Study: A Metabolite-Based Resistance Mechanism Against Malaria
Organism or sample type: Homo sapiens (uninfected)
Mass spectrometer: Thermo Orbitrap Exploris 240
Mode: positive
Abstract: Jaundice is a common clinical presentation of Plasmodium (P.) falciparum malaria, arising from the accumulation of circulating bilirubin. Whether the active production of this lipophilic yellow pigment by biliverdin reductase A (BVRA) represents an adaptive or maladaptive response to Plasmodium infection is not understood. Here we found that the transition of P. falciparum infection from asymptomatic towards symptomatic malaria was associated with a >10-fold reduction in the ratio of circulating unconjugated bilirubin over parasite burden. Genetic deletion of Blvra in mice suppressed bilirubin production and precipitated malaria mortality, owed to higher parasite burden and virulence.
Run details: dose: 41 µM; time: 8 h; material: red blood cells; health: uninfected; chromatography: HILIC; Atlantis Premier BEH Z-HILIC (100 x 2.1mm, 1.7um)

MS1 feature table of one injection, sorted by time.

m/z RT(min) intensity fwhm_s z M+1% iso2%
277.1042 5.81 1.5e5 33 - - -
111.0914 5.83 4.2e5 7 - - -
156.0418 5.83 4.1e5 4 - - -
194.1171 5.83 3.4e5 8 - - -
178.0859 5.83 8.6e4 14 - - -
195.1224 5.84 3.6e5 19 - - -
162.1234 5.84 3.6e5 6 - - -
171.1489 5.84 2.6e5 77 - - -
261.1804 5.86 2.7e5 13 1 19 -
274.1215 5.86 1.4e5 25 - - -
176.1329 5.86 6.5e4 8 - - -
177.1320 5.87 5.5e5 4 - - -
184.1327 5.89 4.3e5 5 - - -
118.1032 5.89 8.5e4 4 - - -
190.0893 5.89 6.6e4 12 - - -
79.0210 5.90 1.5e5 99 - - -
159.0913 5.90 6.2e4 13 - - -
293.2066 5.90 6.1e4 7 - - -
118.0777 5.92 8.3e4 4 - - -
118.0675 5.93 7.8e4 5 - - -
158.0399 5.95 8.6e4 19 - - -
119.0829 5.97 3.4e5 10 - - -
118.0684 5.97 1.3e5 5 - - -
118.0922 5.97 1.2e5 17 - - -
118.0523 5.97 6.3e4 15 - - -
140.0679 5.98 2.8e5 17 - - -
177.1423 5.98 2.0e5 18 - - -
118.0792 5.98 1.7e5 13 - - -
104.1067 5.98 1.4e5 57 - - -
226.1433 5.98 1.1e5 13 - - -
118.0658 5.98 9.3e4 12 - - -
118.0734 5.98 6.9e4 11 - - -
118.0978 5.98 6.5e4 15 - - -
118.0752 6.00 7.0e4 6 - - -
184.0899 6.01 3.0e5 6 - - -
157.0452 6.01 6.6e4 17 - - -
118.0903 6.03 2.6e5 14 - - -
508.0018 6.03 9.1e4 24 - - -
150.0580 6.04 4.9e5 4 - - -
346.2329 6.04 2.2e5 13 1 18 -
116.0704 6.04 1.2e5 124 - - -
119.0829 6.06 4.3e5 8 1 6 -
257.1467 6.06 2.4e5 11 1 15 -
273.1206 6.06 1.7e5 13 - - -
166.0859 6.06 8.3e4 5 - - -
229.1616 6.06 6.2e4 10 - - -
358.2330 6.07 1.8e5 9 1 23 -
118.0907 6.09 2.3e5 6 - - -
118.0799 6.09 2.0e5 9 - - -
305.2065 6.09 1.4e5 9 - - -
74.0599 6.09 7.3e4 68 - - -
294.2130 6.10 7.2e4 6 - - -
184.0899 6.12 3.9e5 7 1 12 -
190.1069 6.13 1.1e5 12 - - -
118.0838 6.15 5.2e5 4 - - -
203.1496 6.15 8.5e4 4 - - -
383.1376 6.18 4.9e5 9 1 19 5
72.0806 6.18 1.4e5 35 - - -
189.1251 6.18 9.8e4 9 - - -
166.0858 6.18 8.7e4 8 - - -
193.0200 6.19 2.7e5 9 - - -
113.1071 6.19 2.5e5 32 - - -
203.1498 6.19 1.1e5 7 - - -
442.1858 6.19 1.1e5 7 - - -
238.0527 6.19 8.1e4 6 - - -
190.1433 6.21 3.0e5 6 - - -
152.0538 6.21 1.9e5 13 - - -
61.0525 6.21 1.5e5 10 - - -
158.0676 6.21 1.1e5 8 - - -
162.0757 6.21 9.0e4 12 - - -
176.1220 6.21 8.3e4 10 - - -
188.1204 6.21 7.5e4 9 - - -
241.1460 6.21 7.0e4 15 - - -
176.1388 6.23 3.6e5 7 - - -
133.0315 6.23 2.9e5 8 - - -
188.1349 6.23 6.3e4 10 - - -
722.5004 6.23 5.9e4 10 - - -
192.1227 6.24 3.4e5 37 1 12 -
155.0685 6.24 1.2e5 11 - - -
208.0998 6.24 1.2e5 9 - - -
184.1329 6.26 4.8e5 7 - - -
203.2226 6.26 3.6e5 9 1 11 -
170.1172 6.26 3.1e5 12 1 10 -
258.1266 6.26 2.4e5 9 1 12 -
389.3115 6.26 1.9e5 10 1 20 -
138.0483 6.26 1.6e5 9 - - -
104.0526 6.26 1.6e5 10 - - -
278.1164 6.26 1.4e5 12 1 16 -
227.1169 6.26 1.1e5 8 - - -
197.1028 6.26 7.7e4 7 - - -
337.1646 6.26 7.5e4 6 - - -
61.0588 6.27 1.2e5 10 - - -
109.0631 6.27 8.2e4 12 - - -
177.1249 6.27 6.8e4 12 - - -
83.0601 6.29 1.9e5 10 - - -
218.0938 6.29 6.2e4 11 - - -
202.1434 6.32 1.3e5 17 - - -
145.1333 6.32 6.7e4 22 - - -
150.1122 6.33 2.3e5 10 - - -
174.1122 6.35 1.6e5 13 - - -
69.0446 6.36 7.0e4 85 - - -
83.0602 6.40 2.0e5 6 - - -
130.1587 6.41 3.2e5 42 - - -
186.1121 6.41 1.9e5 6 - - -
251.0692 6.41 1.7e5 12 - - -
115.1227 6.41 1.4e5 18 - - -
194.1171 6.43 4.5e5 33 - - -
87.0439 6.43 9.4e4 11 - - -
146.1212 6.44 3.0e5 11 - - -
241.1477 6.44 8.4e4 14 - - -
214.1434 6.46 1.4e5 22 1 13 -
188.1233 6.46 9.2e4 6 - - -
194.1172 6.58 5.2e5 19 - - -
146.0922 6.60 5.4e5 8 1 6 -
146.0922 6.61 5.7e5 7 1 6 -
144.1017 6.61 4.5e5 12 - - -
241.1462 6.61 8.9e4 31 - - -
115.0864 6.61 8.1e4 26 - - -
232.1095 6.63 3.0e5 9 1 13 32
83.0602 6.63 2.1e5 27 1 6 -
200.1278 6.63 1.3e5 13 1 16 -
130.1588 6.64 3.5e5 32 - - -
241.1607 6.66 8.9e4 20 - - -
158.1173 6.67 1.2e5 10 - - -
243.1612 6.67 7.0e4 72 - - -
388.3164 6.67 6.8e4 51 - - -
241.1468 6.69 1.0e5 17 - - -
230.1383 6.70 6.1e4 8 - - -
184.9852 6.72 2.6e5 17 - - -
168.1129 6.72 1.5e5 11 - - -
242.1514 6.72 1.0e5 82 - - -
100.1118 6.73 1.5e5 67 - - -
212.1061 6.73 1.2e5 13 - - -
375.3212 6.73 9.9e4 31 - - -
189.9874 6.73 8.4e4 6 - - -
316.0723 6.73 5.9e4 6 - - -
168.0686 6.76 2.1e5 25 - - -
148.0966 6.76 9.1e4 12 - - -
174.0135 6.76 8.5e4 7 - - -
217.1543 6.76 6.8e4 8 - - -
341.0117 6.76 5.9e4 7 - - -
310.0618 6.76 5.9e4 11 - - -
160.0918 6.80 7.2e4 6 - - -
185.9830 6.83 2.8e5 62 1 7 -
276.1550 6.83 2.7e5 15 1 12 -
160.0917 6.83 8.1e4 11 - - -
114.0660 6.84 2.2e5 6 - - -
273.1093 6.84 1.8e5 14 - - -
186.9807 6.84 1.2e5 96 - - -
274.1019 6.84 8.0e4 13 - - -
708.5104 6.84 7.2e4 21 - - -
190.9791 6.84 6.6e4 60 - - -
167.0125 6.84 6.0e4 82 - - -
182.1173 6.86 1.4e5 10 1 14 -
64.0156 6.86 1.2e5 32 - - -
118.0889 6.86 7.2e4 8 - - -
104.0704 6.87 1.8e5 13 - - -
203.2227 6.89 2.5e5 16 - - -
122.0995 6.89 1.4e5 8 - - -
182.0785 6.90 4.9e5 8 1 8 -
162.1122 6.90 4.2e5 7 - - -
200.1214 6.90 3.3e5 13 1 10 6
184.9852 6.90 2.9e5 24 1 8 -
230.1132 6.90 1.2e5 10 - - -
88.0755 6.93 4.5e5 52 1 5 -
184.1329 6.93 1.3e5 12 1 20 -
374.3008 6.93 1.2e5 41 - - -
204.1034 6.95 9.7e4 8 - - -
219.1449 6.95 6.2e4 15 - - -
204.1338 6.96 5.0e5 11 1 10 -
218.1496 6.96 4.8e5 9 1 13 -
175.1438 6.96 2.0e5 20 - - -
185.1281 6.96 9.3e4 5 - - -
362.2282 6.96 8.8e4 5 - - -
241.1480 6.96 7.6e4 14 - - -
70.0650 6.98 3.5e5 4 - - -
139.1227 6.98 3.1e5 65 - - -
115.1228 6.98 2.7e5 36 1 10 -
172.1330 6.99 2.8e5 14 1 10 -
194.1384 6.99 1.8e5 14 1 13 -
225.1207 6.99 1.2e5 7 - - -
86.0962 6.99 1.2e5 41 - - -
241.1622 6.99 9.4e4 40 - - -
171.1489 7.01 2.2e5 9 - - -
74.0784 7.01 1.6e5 4 - - -
74.0974 7.01 1.3e5 6 - - -
100.0755 7.01 8.7e4 7 - - -
241.0946 7.01 6.9e4 7 - - -
130.1588 7.03 3.1e5 5 - - -
243.1583 7.03 6.3e4 18 - - -
120.0838 7.04 2.3e5 5 - - -
185.9831 7.04 2.3e5 5 - - -
106.0861 7.04 1.3e5 20 - - -
174.1082 7.04 8.8e4 8 - - -
174.1066 7.04 8.3e4 10 - - -
202.1435 7.04 6.8e4 10 - - -
175.1438 7.06 3.9e5 7 1 8 -
121.0840 7.06 6.2e4 4 - - -
146.1650 7.07 5.5e5 25 - - -
132.1017 7.07 5.0e5 15 - - -
